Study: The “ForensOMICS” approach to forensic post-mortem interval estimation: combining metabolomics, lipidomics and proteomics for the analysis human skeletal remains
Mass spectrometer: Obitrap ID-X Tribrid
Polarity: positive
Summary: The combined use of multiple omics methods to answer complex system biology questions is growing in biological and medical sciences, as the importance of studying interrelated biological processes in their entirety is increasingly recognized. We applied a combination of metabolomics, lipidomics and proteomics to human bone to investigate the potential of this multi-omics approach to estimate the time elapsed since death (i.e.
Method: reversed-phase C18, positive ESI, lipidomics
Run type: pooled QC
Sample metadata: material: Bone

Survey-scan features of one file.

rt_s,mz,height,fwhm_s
67,508.3254,7.0e5,4
67,672.4887,6.8e5,2
67,665.9205,6.7e5,9
67,520.3325,6.7e5,4
67,637.1140,6.5e5,8
67,506.3926,5.7e5,3
67,651.4839,5.6e5,3
67,761.5470,5.0e5,4
68,797.4968,5.0e5,4
72,621.7698,1.5e6,2
72,539.3837,1.3e6,3
72,901.6241,1.2e6,3
72,496.4210,1.0e6,3
72,378.3584,9.1e5,3
72,923.6369,8.6e5,3
72,422.3844,8.6e5,5
72,629.4685,8.0e5,3
72,668.9830,7.5e5,6
72,680.8061,7.1e5,2
72,700.5564,5.7e5,5
72,621.8941,5.2e5,6
72,508.6601,5.0e5,3
72,673.4952,5.0e5,5
73,1124.8227,8.8e5,4
73,493.9849,5.3e5,5
76,583.7441,5.3e5,2
89,1096.7891,9.1e5,2
89,965.7167,5.7e5,7
89,1185.8474,5.0e5,4
89,790.5875,8.3e5,7
89,993.7464,7.6e5,3
89,626.0627,6.8e5,7
89,902.1258,6.6e5,13
89,907.5611,5.3e5,7
90,582.0363,1.1e6,8
90,596.7120,7.9e5,7
90,640.4038,5.9e5,3
91,567.0269,1.1e6,4
91,508.6598,7.4e5,11
91,523.6695,5.1e5,4
92,523.3354,1.2e6,6
92,611.3871,7.7e5,7
92,552.6857,1.0e6,7
93,797.4964,2.0e6,6
93,820.0109,1.4e6,7
93,537.6761,1.3e6,6
93,581.7020,1.2e6,7
93,860.6649,1.2e6,8
93,864.0369,1.0e6,5
93,1052.7644,1.0e6,3
93,571.4600,9.4e5,8
93,1008.7384,8.2e5,9
93,688.4343,7.8e5,5
93,834.6134,7.5e5,5
93,584.4728,7.0e5,3
93,439.3823,7.0e5,5
93,684.5610,6.9e5,7
93,443.3348,6.7e5,7
93,908.0638,6.4e5,6
93,842.5250,6.3e5,9
93,910.1228,5.4e5,3
93,619.4383,5.1e5,6
93,753.4705,1.9e6,6
93,1168.8476,1.5e6,3
93,904.6908,1.3e6,4
93,1124.8221,1.3e6,5
93,1036.7691,1.3e6,5
93,992.7434,1.2e6,3
93,523.0005,1.2e6,7
93,1080.7961,1.2e6,5
93,644.4939,1.2e6,6
93,948.7174,1.1e6,5
93,876.6599,9.8e5,4
93,816.6399,9.6e5,5
93,964.7133,8.9e5,8
93,1184.8418,8.9e5,2
93,1140.8176,8.1e5,3
93,772.6126,7.6e5,4
93,615.4858,7.3e5,6
93,732.5455,6.7e5,6
93,920.6860,6.5e5,10
93,659.5129,6.5e5,9
93,496.3846,6.2e5,3
93,728.5876,6.1e5,5
93,625.7285,6.1e5,7
93,628.4621,5.6e5,7
93,885.5481,5.6e5,8
93,881.4444,5.4e5,6
93,597.0464,5.2e5,6
93,508.9940,5.1e5,10
93,744.5822,5.1e5,14
93,1097.7939,5.0e5,6
94,552.3514,1.3e6,7
94,688.5198,1.2e6,5
94,478.9749,1.0e6,5
94,508.3255,2.0e6,5
94,682.4967,1.9e6,4
94,628.3818,1.3e6,3
94,672.4082,1.1e6,5
94,493.6502,1.0e6,6
